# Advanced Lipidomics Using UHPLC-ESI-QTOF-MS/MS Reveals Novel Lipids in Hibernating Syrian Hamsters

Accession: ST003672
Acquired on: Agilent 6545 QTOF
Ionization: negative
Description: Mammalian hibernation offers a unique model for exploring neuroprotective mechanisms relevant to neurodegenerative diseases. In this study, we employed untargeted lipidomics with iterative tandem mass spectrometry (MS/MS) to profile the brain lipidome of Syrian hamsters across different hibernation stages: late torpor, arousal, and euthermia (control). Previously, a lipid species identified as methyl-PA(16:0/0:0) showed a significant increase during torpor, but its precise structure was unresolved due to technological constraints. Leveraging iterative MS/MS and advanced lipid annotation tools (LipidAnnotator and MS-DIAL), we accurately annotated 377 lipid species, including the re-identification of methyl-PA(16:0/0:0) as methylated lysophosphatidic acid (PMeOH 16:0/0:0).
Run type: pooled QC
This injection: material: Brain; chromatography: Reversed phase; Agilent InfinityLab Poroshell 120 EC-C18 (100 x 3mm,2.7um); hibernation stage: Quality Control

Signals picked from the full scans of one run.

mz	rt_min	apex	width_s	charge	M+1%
588.327	3.48	1.7e3	3	1	28
172.998	3.48	9.4e2	7	-	-
102.974	3.48	9.2e2	6	-	-
156.942	3.49	1.1e3	12	-	-
450.297	3.49	1.0e3	4	-	-
285.181	3.50	2.4e3	359	-	-
399.269	3.52	2.1e3	322	-	-
327.290	3.52	8.3e2	3	-	-
667.532	3.53	2.7e3	3	-	-
319.230	3.53	2.4e3	5	1	19
441.277	3.53	2.2e3	6	1	26
355.267	3.53	1.7e3	3	-	-
265.147	3.53	1.6e3	5	-	-
421.277	3.53	1.2e3	6	-	-
507.351	3.53	1.1e3	7	-	-
329.268	3.53	1.1e3	4	-	-
670.311	3.53	9.9e2	4	-	-
351.251	3.53	8.9e2	4	-	-
413.234	3.54	6.5e3	4	1	22
585.509	3.54	6.2e3	5	1	41
395.279	3.54	5.6e3	4	-	-
305.215	3.54	5.1e3	4	1	20
599.525	3.54	5.1e3	3	1	42
726.318	3.54	5.0e3	4	1	32
391.232	3.54	4.5e3	4	1	27
409.242	3.54	3.8e3	4	1	26
422.274	3.54	3.3e3	5	-	-
293.177	3.54	2.8e3	5	-	-
374.275	3.54	2.7e3	4	-	-
396.279	3.54	2.6e3	4	-	-
666.297	3.54	2.4e3	3	1	29
707.545	3.54	2.3e3	3	1	40
449.257	3.54	1.8e3	4	1	36
588.307	3.54	1.8e3	4	-	-
502.290	3.54	1.6e3	4	1	27
983.607	3.54	1.4e3	3	1	40
961.625	3.54	1.3e3	3	1	62
394.281	3.54	1.3e3	4	-	-
748.300	3.54	1.3e3	4	1	39
312.171	3.54	1.3e3	8	-	-
459.236	3.54	1.2e3	5	1	27
578.285	3.54	1.2e3	3	-	-
659.546	3.54	1.2e3	3	1	56
688.267	3.54	9.2e2	3	-	-
469.298	3.54	9.1e2	7	-	-
687.538	3.54	9.1e2	3	-	-
830.302	3.54	9.0e2	3	-	-
600.267	3.54	8.8e2	4	-	-
620.271	3.54	8.0e2	3	-	-
660.286	3.54	7.8e2	4	-	-
613.540	3.54	4.2e3	5	1	42
808.321	3.54	3.0e3	4	1	29
297.152	3.54	2.0e3	6	-	-
626.267	3.54	1.0e3	4	-	-
890.324	3.54	9.9e2	4	1	49
440.285	3.54	9.3e2	5	-	-
682.270	3.54	8.2e2	4	-	-
565.287	3.54	7.9e2	4	-	-
608.393	3.55	3.2e3	3	1	33
531.268	3.55	9.5e2	5	-	-
584.294	3.55	8.8e2	3	-	-
435.287	3.56	3.8e3	3	1	25
115.920	3.56	1.4e3	7	-	-
395.312	3.56	1.0e3	11	-	-
471.276	3.57	1.6e3	8	1	27
439.305	3.58	2.1e3	3	1	36
410.327	3.58	8.6e2	3	-	-
405.250	3.58	8.5e2	5	-	-
556.340	3.59	9.6e2	4	-	-
373.307	3.60	1.8e3	3	1	20
670.331	3.64	1.4e3	3	1	28
588.327	3.64	1.9e3	3	1	27
397.294	3.64	1.6e3	3	-	-
160.934	3.65	1.2e3	42	-	-
449.285	3.68	8.6e2	4	-	-
375.291	3.69	1.7e3	4	1	23
391.261	3.69	1.4e3	4	-	-
345.014	3.69	9.5e2	25	-	-
403.306	3.69	9.1e2	6	-	-
551.011	3.73	9.7e2	29	-	-
399.321	3.74	1.1e3	5	-	-
156.942	3.74	1.1e3	24	-	-
146.966	3.74	2.1e3	42	-	-
469.298	3.74	9.4e2	8	-	-
169.983	3.77	9.6e2	37	-	-
185.945	3.80	8.7e2	26	-	-
149.978	3.81	1.7e3	45	-	-
200.892	3.83	1.1e3	36	-	-
469.006	3.83	8.1e2	4	-	-
439.320	3.83	8.1e2	15	-	-
593.019	3.84	1.4e3	23	-	-
110.007	3.84	1.2e3	19	-	-
158.938	3.84	1.1e3	43	-	-
306.996	3.84	7.8e2	21	-	-
1006.009	3.84	1.4e3	22	-	-
170.968	3.84	7.9e2	8	-	-
518.298	3.86	8.3e2	16	-	-
415.283	3.87	9.5e2	3	-	-
174.953	3.87	9.1e2	10	-	-
546.317	3.88	4.4e3	4	1	37
628.320	3.88	3.1e3	4	1	28
515.351	3.88	8.7e2	4	-	-
143.991	3.89	1.6e3	22	-	-
710.323	3.89	1.5e3	3	-	-
441.321	3.89	1.3e3	7	-	-
792.325	3.89	1.1e3	4	-	-
519.292	3.89	1.2e3	15	1	47
157.123	3.91	1.8e3	4	-	-
242.176	3.92	2.7e3	4	1	24
355.284	3.92	8.5e2	14	-	-
511.016	3.93	2.0e3	37	-	-
321.279	3.93	1.8e3	4	-	-
363.290	3.94	1.8e3	3	-	-
437.287	3.94	9.6e2	3	-	-
627.556	3.96	6.1e3	3	1	39
555.260	3.96	1.7e3	35	-	-
282.955	3.96	1.1e3	16	-	-
703.572	3.97	4.5e3	5	1	50
391.261	3.97	3.3e3	5	-	-
379.252	3.97	3.3e3	4	1	32
409.277	3.97	2.9e3	12	-	-
693.277	3.97	2.3e3	5	1	28
281.471	3.97	2.3e3	3	-	-
349.273	3.97	2.3e3	5	1	24
405.261	3.97	1.8e3	4	1	26
917.529	3.97	1.5e3	4	1	64
541.368	3.97	1.3e3	4	-	-
490.330	3.97	1.3e3	4	1	49
341.222	3.97	1.2e3	5	-	-
423.226	3.97	1.1e3	3	-	-
793.516	3.97	9.9e2	3	-	-
977.773	3.97	8.3e2	2	1	63
390.265	3.97	8.1e2	4	-	-
419.239	3.97	7.9e2	13	-	-
450.246	3.97	7.8e2	4	-	-
671.520	3.98	6.5e3	3	1	36
691.553	3.98	6.4e3	5	1	48
611.276	3.98	5.8e3	4	1	30
753.523	3.98	5.0e3	3	1	39
1204.265	3.98	3.7e3	4	1	46
689.557	3.98	3.6e3	4	1	51
835.526	3.98	3.5e3	3	1	43
509.432	3.98	2.8e3	5	1	42
421.299	3.98	2.2e3	5	1	31
569.266	3.98	1.9e3	5	1	32
473.265	3.98	1.5e3	4	1	30
395.266	3.98	1.3e3	5	-	-
383.187	3.98	1.1e3	5	1	38
622.516	3.98	1.0e3	4	-	-
875.520	3.98	1.0e3	3	1	40
959.517	3.98	1.0e3	3	1	50
711.513	3.98	9.2e2	3	-	-
505.229	3.98	8.5e2	4	-	-
1059.777	3.98	8.4e2	2	-	-
323.256	3.98	8.0e2	5	-	-
1141.778	3.98	7.9e2	2	-	-
731.604	3.98	7.8e2	4	1	61
368.241	3.99	3.5e3	5	1	19
487.261	3.99	2.0e3	5	1	37
735.266	3.99	1.3e3	6	1	40
393.268	3.99	1.2e3	5	-	-
637.271	3.99	8.9e2	4	-	-
651.268	3.99	1.3e3	5	1	34
403.264	3.99	1.3e3	40	-	-
493.339	3.99	1.2e3	5	1	39
410.279	4.00	1.1e3	8	-	-
610.577	4.01	3.0e3	3	1	52
817.270	4.02	9.8e2	7	-	-
311.294	4.03	9.0e2	3	-	-
441.299	4.04	1.1e3	2	-	-
373.295	4.04	5.8e3	4	1	28
318.279	4.04	2.4e3	3	1	26
172.997	4.04	9.8e2	15	-	-
239.238	4.04	8.4e2	2	-	-
152.992	4.05	4.0e3	44	-	-
555.287	4.09	2.2e3	4	1	39
394.258	4.09	1.1e3	4	-	-
417.277	4.09	9.5e2	4	-	-
407.268	4.09	4.1e3	3	-	-
491.358	4.09	2.0e3	5	1	31
637.291	4.09	1.9e3	4	1	40
717.569	4.09	1.5e3	3	1	56
405.270	4.09	1.1e3	4	-	-
729.588	4.09	1.0e3	4	1	58
715.573	4.09	9.5e2	4	1	58
719.293	4.09	9.1e2	4	1	39
410.273	4.09	8.7e2	3	-	-
1230.281	4.09	8.3e2	4	1	53
941.003	4.10	4.8e3	209	-	-
473.286	4.10	3.8e3	4	1	28
154.947	4.10	9.2e2	19	-	-
619.566	4.10	8.1e2	2	1	56
517.298	4.11	9.9e2	27	-	-
412.343	4.12	4.0e3	4	1	34
188.960	4.13	1.0e3	17	-	-
337.235	4.14	1.3e3	27	-	-
595.529	4.14	1.1e3	3	1	31
265.253	4.15	4.2e3	3	1	19
375.266	4.15	2.9e3	3	1	23
369.300	4.15	1.6e3	57	1	33
623.561	4.15	1.1e3	3	1	44
385.293	4.15	1.1e3	4	-	-
339.289	4.15	7.9e2	4	-	-
433.291	4.16	1.2e3	3	-	-
395.312	4.18	1.9e3	8	-	-
667.587	4.19	2.8e3	3	1	40
228.938	4.19	2.1e3	20	-	-
419.263	4.19	1.7e3	4	1	30
402.309	4.19	8.8e2	4	-	-
639.556	4.19	8.6e2	2	-	-
422.313	4.19	8.3e2	4	-	-
403.303	4.19	4.1e3	4	1	32
423.310	4.19	2.8e3	3	1	35
437.273	4.19	1.8e3	3	1	28
534.355	4.19	1.2e3	4	-	-
477.288	4.19	1.1e3	4	1	30
178.944	4.20	1.1e3	42	-	-
185.081	4.22	7.9e2	26	-	-
715.973	4.23	1.8e3	62	-	-
355.321	4.24	2.2e3	5	1	20
383.316	4.24	2.1e3	31	-	-
493.351	4.25	9.1e2	9	-	-
443.337	4.28	3.6e3	3	1	29
381.337	4.28	2.0e3	7	1	27
227.941	4.29	7.9e2	15	-	-
643.578	4.29	1.6e3	6	-	-
385.311	4.29	1.4e3	3	-	-
293.177	4.30	3.0e3	7	-	-
265.147	4.30	2.6e3	5	-	-
450.305	4.30	1.9e3	7	-	-
182.970	4.30	1.6e3	9	-	-
452.303	4.30	1.1e3	7	-	-
306.996	4.30	1.1e3	8	-	-
441.032	4.30	8.5e2	9	-	-
139.006	4.30	8.1e2	5	-	-
387.025	4.31	4.5e3	111	1	12
347.010	4.31	3.7e3	123	1	10
402.307	4.31	3.5e3	4	-	-
469.026	4.31	3.0e3	9	-	-
305.022	4.31	2.8e3	187	-	-
759.560	4.31	1.8e3	3	1	48
418.215	4.31	1.6e3	3	-	-
551.012	4.31	1.3e3	45	-	-
431.336	4.31	1.3e3	4	-	-
427.017	4.31	1.2e3	7	-	-
508.355	4.31	1.1e3	11	-	-
102.931	4.31	1.1e3	23	-	-
717.009	4.31	9.9e2	9	-	-
457.225	4.31	9.2e2	4	-	-
364.959	4.31	8.9e2	11	-	-
461.271	4.31	8.6e2	4	-	-
528.963	4.31	8.6e2	28	-	-
424.310	4.32	4.7e3	4	-	-
319.230	4.32	4.1e3	4	1	15
511.016	4.32	3.4e3	80	1	15
477.288	4.32	3.4e3	5	1	27
297.152	4.32	3.1e3	4	1	26
722.598	4.32	2.3e3	3	-	-
422.313	4.32	2.1e3	4	-	-
743.601	4.32	1.9e3	3	1	50
487.267	4.32	1.7e3	5	1	30
675.021	4.32	1.3e3	74	-	-
309.172	4.32	1.3e3	6	-	-
683.583	4.32	1.2e3	3	1	47
345.014	4.32	1.2e3	34	-	-
282.956	4.32	1.1e3	11	-	-
492.970	4.32	1.1e3	15	-	-
799.011	4.32	9.8e2	5	-	-
471.001	4.32	9.5e2	5	-	-
593.019	4.33	2.6e3	71	1	16
715.608	4.33	2.0e3	4	1	41
223.019	4.33	2.0e3	187	-	-
763.607	4.33	1.5e3	4	1	47
446.962	4.33	8.8e2	32	-	-
451.302	4.34	3.6e3	7	-	-
579.393	4.34	2.6e3	7	1	48
379.313	4.34	1.9e3	5	-	-
429.014	4.34	1.8e3	42	-	-
132.922	4.34	1.1e3	8	-	-
430.983	4.34	8.8e2	13	-	-
421.264	4.34	8.1e2	5	-	-
469.305	4.34	3.7e3	10	1	24
1024.041	4.34	2.4e3	12	-	-
534.356	4.34	1.4e3	4	-	-
407.281	4.35	5.1e3	14	-	-
460.329	4.35	4.0e3	39	-	-
469.006	4.35	1.3e3	3	-	-
395.312	4.36	2.1e3	6	-	-
715.973	4.38	1.8e3	169	-	-
655.587	4.38	1.4e3	2	1	41
401.338	4.39	2.8e3	3	1	33
421.297	4.39	1.2e3	20	-	-
455.278	4.39	1.1e3	129	-	-
942.005	4.42	1.1e3	170	-	-
102.974	4.42	1.1e3	15	-	-
383.316	4.43	2.0e3	20	-	-
172.830	4.43	1.4e3	39	-	-
461.334	4.48	9.2e2	50	-	-
169.983	4.49	1.0e3	26	-	-
555.259	4.52	9.1e2	36	-	-
431.337	4.54	3.3e3	4	1	25
1062.018	4.54	1.2e3	4	2	79
398.334	4.54	1.0e3	39	-	-
369.336	4.57	1.2e3	6	1	35
160.934	4.57	1.2e3	29	-	-
469.353	4.57	1.1e3	4	1	46
158.938	4.57	1.1e3	106	-	-
606.378	4.58	9.3e2	5	1	59
543.383	4.59	3.3e3	3	1	36
200.892	4.60	9.1e2	34	-	-
188.961	4.61	9.0e2	40	-	-
419.302	4.61	8.8e2	20	-	-
397.332	4.64	3.1e3	42	-	-
569.399	4.65	1.8e3	3	1	32
349.311	4.66	1.2e3	4	-	-
146.966	4.67	2.2e3	37	-	-
180.975	4.67	1.6e3	169	-	-
156.942	4.67	1.4e3	19	-	-
170.832	4.69	2.0e3	39	-	-
167.975	4.69	1.7e3	37	-	-
412.351	4.70	9.5e2	53	-	-
915.598	4.71	1.8e3	3	1	67
387.326	4.71	1.5e3	4	1	24
439.320	4.71	9.6e2	23	-	-
917.539	4.73	1.0e3	3	1	45
457.353	4.74	9.2e2	3	-	-
414.358	4.75	1.8e3	4	-	-
901.543	4.77	1.2e3	4	1	63
411.276	4.77	8.1e2	8	-	-
415.360	4.77	8.0e2	2	-	-
471.279	4.78	1.7e3	98	1	42
903.463	4.79	9.7e2	5	2	95
1251.579	4.82	8.1e2	6	2	92
440.374	4.83	2.4e3	4	1	36
778.502	4.83	1.1e3	6	1	45
750.482	4.83	1.0e3	4	-	-
427.342	4.86	3.3e3	3	1	30
419.311	4.86	1.5e3	5	1	28
551.019	4.86	8.0e2	6	-	-
435.294	4.87	9.1e2	5	-	-
850.523	4.87	8.0e2	22	1	80
183.005	4.88	1.5e3	47	-	-
174.827	4.88	8.4e2	36	-	-
517.298	4.89	1.4e3	34	-	-
102.974	4.89	1.3e3	29	-	-
522.277	4.89	1.1e3	63	-	-
158.974	4.89	1.2e3	47	-	-
916.472	4.91	1.6e3	9	2	127
806.987	4.91	8.9e2	178	-	-
383.352	4.92	2.7e3	11	-	-
421.306	4.93	1.5e3	4	-	-
1105.038	4.93	9.5e2	4	2	90
865.502	4.94	4.2e3	4	1	60
901.543	4.95	1.0e3	6	1	40
1084.032	4.96	5.7e3	4	2	113
1095.023	4.96	3.3e3	4	2	127
520.351	4.96	1.0e3	33	-	-
336.326	4.96	8.1e2	3	-	-
1136.023	4.97	1.9e3	4	2	134
1177.023	4.97	9.7e2	6	2	104
1147.011	4.97	9.4e2	6	2	82
384.356	4.97	8.8e2	13	-	-
411.347	4.98	2.4e3	64	-	-
471.368	4.99	1.5e3	4	-	-
149.978	5.00	2.2e3	167	-	-
405.285	5.00	8.0e2	26	-	-
127.054	5.01	2.2e3	11	-	-
1137.507	5.01	8.7e2	4	2	82
1115.019	5.02	5.3e3	4	2	106
468.282	5.02	5.3e3	12	-	-
1156.019	5.02	2.2e3	5	2	131
1126.009	5.02	1.9e3	4	2	101
519.285	5.02	1.6e3	61	1	50
1167.010	5.02	1.6e3	5	2	95
780.518	5.02	1.1e3	4	1	48
1197.016	5.02	8.9e2	6	2	99
841.502	5.03	1.3e3	3	1	52
405.338	5.08	3.6e3	4	1	30
607.421	5.08	3.0e3	4	1	34
669.603	5.08	1.7e3	4	1	33
641.572	5.09	1.2e3	4	1	49
431.335	5.09	9.0e2	4	-	-
519.347	5.13	2.4e3	34	-	-
633.014	5.13	8.3e2	64	-	-
147.004	5.15	2.3e3	170	-	-
762.507	5.15	9.2e2	8	1	52
143.991	5.17	1.7e3	28	-	-
850.580	5.17	1.0e3	9	-	-
834.585	5.18	9.8e2	5	1	57
804.517	5.18	1.1e3	9	-	-
865.502	5.20	1.1e3	4	1	49
439.320	5.20	1.0e3	16	-	-
265.007	5.20	1.0e3	28	-	-
185.945	5.20	1.0e3	10	-	-
929.518	5.20	9.6e2	3	1	51
788.523	5.23	1.4e3	8	1	43
517.297	5.24	1.5e3	16	-	-
1516.835	5.26	1.0e3	4	1	77
855.502	5.26	9.5e2	7	1	68
878.497	5.28	2.6e3	10	1	57
